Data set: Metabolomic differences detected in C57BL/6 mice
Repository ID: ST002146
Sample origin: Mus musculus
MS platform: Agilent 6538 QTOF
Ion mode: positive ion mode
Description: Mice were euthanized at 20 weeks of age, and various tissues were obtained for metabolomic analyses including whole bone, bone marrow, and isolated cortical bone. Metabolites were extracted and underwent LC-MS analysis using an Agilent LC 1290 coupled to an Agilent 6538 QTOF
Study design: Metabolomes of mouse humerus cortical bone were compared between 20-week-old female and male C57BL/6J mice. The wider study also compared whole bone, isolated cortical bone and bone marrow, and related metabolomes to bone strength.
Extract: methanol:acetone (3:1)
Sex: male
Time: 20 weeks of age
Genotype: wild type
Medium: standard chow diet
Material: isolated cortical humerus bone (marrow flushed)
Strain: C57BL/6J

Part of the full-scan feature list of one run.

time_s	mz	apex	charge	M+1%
360	826.531	1.1e4	1	61
360	502.323	9.4e3	1	20
361	806.556	8.9e5	1	50
361	828.542	1.7e5	1	53
361	810.591	1.1e5	1	47
361	794.591	3.8e4	1	48
361	792.582	3.2e4	1	48
361	844.517	2.4e4	1	55
361	431.746	1.2e4	2	50
361	430.742	1.1e4	2	66
361	816.573	1.0e4	1	65
362	782.559	3.3e5	1	46
362	804.542	1.0e5	1	50
362	478.320	5.1e4	1	31
362	796.611	1.7e4	1	41
364	768.583	5.1e4	1	46
364	516.277	3.4e4	2	49
364	778.526	1.5e4	-	-
364	790.557	1.5e4	-	-
365	784.574	1.4e5	1	43
365	786.592	1.3e5	1	43
367	772.609	1.9e4	1	36
367	337.161	1.1e4	1	30
367	504.336	1.0e4	1	31
368	758.560	3.6e5	1	43
368	760.572	2.7e5	1	43
368	781.547	4.0e4	-	-
369	732.542	6.6e4	1	38
369	744.582	6.3e4	1	44
369	746.596	5.4e4	1	34
369	756.540	4.4e4	1	45
369	754.523	1.9e4	1	49
369	766.560	1.8e4	1	45
369	730.529	1.5e4	1	40
369	407.744	1.2e4	1	37
371	734.557	9.6e4	1	40
371	718.565	1.1e4	1	41
372	720.580	1.9e4	-	-
372	706.524	1.7e4	1	48
373	113.068	1.6e4	-	-
373	706.534	1.5e4	1	54
375	570.272	1.2e4	1	36
376	159.073	1.7e4	1	10
376	220.064	1.1e4	-	-
377	538.794	1.2e4	2	41
377	546.271	1.1e4	1	26
380	100.953	5.1e4	-	-
381	124.963	2.7e4	-	-
381	526.306	2.0e4	1	31
383	133.928	1.8e4	-	-
383	135.923	9.4e3	-	-
384	111.940	1.2e4	-	-
386	126.961	1.4e4	-	-
390	186.100	3.8e4	-	-
390	560.300	2.3e4	2	51
391	230.092	3.4e4	1	9
395	813.673	2.4e4	1	48
395	811.661	2.2e4	1	52
395	835.654	1.0e4	1	43
396	138.101	4.2e4	-	-
399	320.096	1.3e4	-	-
401	334.115	2.5e4	-	-
402	366.137	5.5e4	1	21
402	703.569	3.6e4	1	46
402	133.924	1.4e4	-	-
402	725.546	1.3e4	1	46
402	344.158	1.1e4	1	18
403	582.319	1.6e4	2	52
403	278.074	1.1e4	-	-
405	308.096	5.0e4	-	-
405	380.117	1.8e4	1	17
406	221.030	2.5e4	1	13
406	131.927	2.3e4	-	-
406	242.126	1.1e4	-	-
406	192.054	1.1e4	-	-
406	286.117	1.0e4	-	-
407	309.104	9.8e3	-	-
409	276.094	1.7e4	1	21
409	580.348	9.4e3	1	33
413	480.338	2.0e4	1	27
416	568.330	5.9e5	1	33
416	590.311	1.9e5	1	34
416	570.346	6.3e4	1	28
416	303.643	3.6e4	1	11
416	606.286	2.2e4	1	37
416	311.628	1.5e4	2	38
416	622.249	1.3e4	1	33
416	604.326	1.2e4	2	57
416	302.620	1.1e4	2	39
416	1157.640	9.9e3	1	53
417	524.361	2.2e5	1	29
417	546.344	8.5e4	1	29
417	566.317	3.2e4	1	37
417	184.070	2.3e4	1	10
417	240.095	1.9e4	-	-
417	362.109	1.7e4	1	26
417	304.141	1.0e4	-	-
417	291.644	9.8e3	1	20
418	522.348	1.3e5	1	27
418	544.330	1.3e5	1	31
418	281.658	2.1e4	2	31
420	280.649	1.2e4	2	28
421	520.331	1.7e5	1	28
421	175.113	2.0e4	-	-
421	279.642	1.8e4	-	-
421	543.316	1.6e4	-	-
421	1037.642	9.4e3	-	-
422	496.331	8.4e5	1	25
422	518.318	2.7e5	1	27
422	104.104	1.9e5	1	7
422	267.642	7.9e4	2	31
422	312.021	4.3e4	-	-
422	534.291	2.9e4	1	35
422	1013.641	2.1e4	1	62
422	148.529	1.7e4	-	-
422	314.027	1.5e4	-	-
422	580.281	1.4e4	1	32
422	515.306	1.4e4	-	-
422	596.257	1.2e4	-	-
422	239.234	1.1e4	1	16
422	586.304	9.6e3	-	-
424	494.319	3.0e4	-	-
424	516.301	1.4e4	-	-
424	111.510	1.1e4	-	-
426	508.366	5.0e4	1	34
426	468.303	1.6e4	1	25
426	510.383	1.3e4	-	-
426	530.351	1.3e4	1	25
426	273.661	1.2e4	2	28
429	260.650	2.0e4	-	-
429	506.353	1.6e4	1	29
429	198.121	1.2e4	1	12
429	417.216	9.9e3	1	25
431	482.353	8.1e4	1	26
431	504.336	2.2e4	1	26
431	154.129	1.6e4	1	12
431	146.064	1.2e4	-	-
432	220.100	4.2e4	1	13
432	236.076	1.2e4	-	-
450	110.067	8.9e4	-	-
450	214.915	1.3e4	1	8
450	130.084	1.2e4	-	-
450	230.884	1.1e4	-	-
451	170.087	1.3e4	-	-
452	156.074	1.7e4	-	-
456	241.125	2.7e4	-	-
459	109.073	3.7e4	-	-
462	188.914	1.6e4	1	5
463	101.948	5.6e4	-	-
473	138.101	2.5e4	-	-
486	138.097	2.6e4	-	-
500	122.961	8.3e4	-	-
510	109.940	8.7e4	-	-
510	113.961	1.3e4	-	-
519	138.097	2.3e4	-	-
548	138.097	2.0e4	-	-
554	280.084	4.1e4	-	-
554	184.070	1.1e4	-	-
556	104.104	1.8e5	1	6
556	258.107	6.3e4	1	10
556	118.919	1.5e4	-	-
556	221.015	1.0e4	1	8
564	138.101	2.1e4	-	-
567	138.097	2.0e4	-	-
595	138.097	1.8e4	-	-
595	136.927	1.1e4	-	-
610	138.101	1.5e4	-	-
624	138.097	1.7e4	-	-
646	138.101	1.4e4	-	-
666	185.095	1.0e4	-	-
673	138.101	1.1e4	-	-
684	138.097	1.4e4	-	-
706	138.101	1.2e4	-	-
710	138.097	1.2e4	-	-
723	124.086	1.5e5	-	-
774	138.097	9.8e3	-	-
812	138.097	9.7e3	-	-
816	124.086	1.1e5	-	-
831	124.082	1.0e5	-	-
839	124.086	9.8e4	-	-
921	124.086	7.7e4	-	-
948	124.086	7.2e4	-	-
1048	113.006	1.0e4	-	-
1057	106.001	6.9e4	-	-
1069	194.932	9.8e3	-	-
1075	124.086	3.1e4	-	-
1091	124.082	2.7e4	-	-
1108	124.082	2.5e4	-	-
1110	131.999	2.1e4	-	-
1113	115.956	9.3e3	-	-
1124	112.954	1.4e4	-	-
1127	122.961	9.7e4	1	8
1132	109.940	1.0e5	-	-
1142	113.961	1.3e4	-	-
1147	104.005	2.9e4	1	5
1147	100.928	9.6e3	-	-
1166	124.082	1.8e4	-	-
1180	124.086	1.8e4	-	-
1189	124.082	1.7e4	-	-
1236	124.082	1.7e4	-	-
